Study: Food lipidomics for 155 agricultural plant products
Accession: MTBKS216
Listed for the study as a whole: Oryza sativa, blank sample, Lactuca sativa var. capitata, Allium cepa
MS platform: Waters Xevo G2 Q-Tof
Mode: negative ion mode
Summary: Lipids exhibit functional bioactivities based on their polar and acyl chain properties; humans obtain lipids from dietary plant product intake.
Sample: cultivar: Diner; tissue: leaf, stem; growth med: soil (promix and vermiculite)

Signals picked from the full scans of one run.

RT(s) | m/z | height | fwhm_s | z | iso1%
383 | 802.567 | 5.3e2 | 2 | - | -
383 | 694.461 | 3.9e2 | 4 | - | -
383 | 884.653 | 2.3e2 | 2 | - | -
383 | 604.548 | 2.2e2 | 2 | - | -
383 | 195.813 | 7.0e2 | 3 | - | -
383 | 939.546 | 4.5e2 | 4 | 1 | 41
383 | 485.279 | 3.4e2 | 1 | - | -
383 | 106.040 | 2.2e2 | 5 | - | -
383 | 826.612 | 2.0e2 | 2 | - | -
383 | 868.600 | 7.0e2 | 4 | 1 | 83
383 | 870.660 | 5.6e2 | 2 | - | -
383 | 777.696 | 4.5e2 | 1 | - | -
383 | 854.633 | 3.9e2 | 3 | - | -
383 | 1003.749 | 3.4e2 | 1 | - | -
383 | 136.053 | 2.7e2 | 4 | - | -
383 | 756.463 | 3.2e2 | 3 | - | -
383 | 752.683 | 2.0e2 | 5 | - | -
383 | 123.061 | 1.9e2 | 4 | - | -
384 | 776.691 | 5.1e2 | 5 | - | -
384 | 731.647 | 3.3e2 | 3 | - | -
384 | 1103.735 | 3.3e2 | 4 | - | -
384 | 148.053 | 2.0e2 | 4 | - | -
384 | 768.677 | 6.6e2 | 3 | 1 | 46
384 | 873.679 | 3.6e2 | 4 | - | -
384 | 187.936 | 2.3e2 | 3 | - | -
385 | 937.698 | 5.2e2 | 5 | - | -
385 | 692.447 | 4.8e2 | 6 | - | -
385 | 938.545 | 4.8e2 | 9 | - | -
385 | 1073.764 | 3.1e2 | 3 | - | -
385 | 826.637 | 2.4e2 | 4 | - | -
386 | 785.646 | 6.0e2 | 2 | - | -
386 | 791.634 | 4.5e2 | 5 | - | -
386 | 938.715 | 4.1e2 | 4 | - | -
386 | 732.647 | 2.0e2 | 3 | - | -
386 | 695.465 | 4.5e2 | 4 | - | -
386 | 758.635 | 4.2e2 | 5 | - | -
386 | 928.671 | 3.5e2 | 4 | - | -
386 | 187.942 | 2.4e2 | 2 | - | -
386 | 800.554 | 2.1e2 | 4 | - | -
387 | 896.637 | 7.9e2 | 4 | - | -
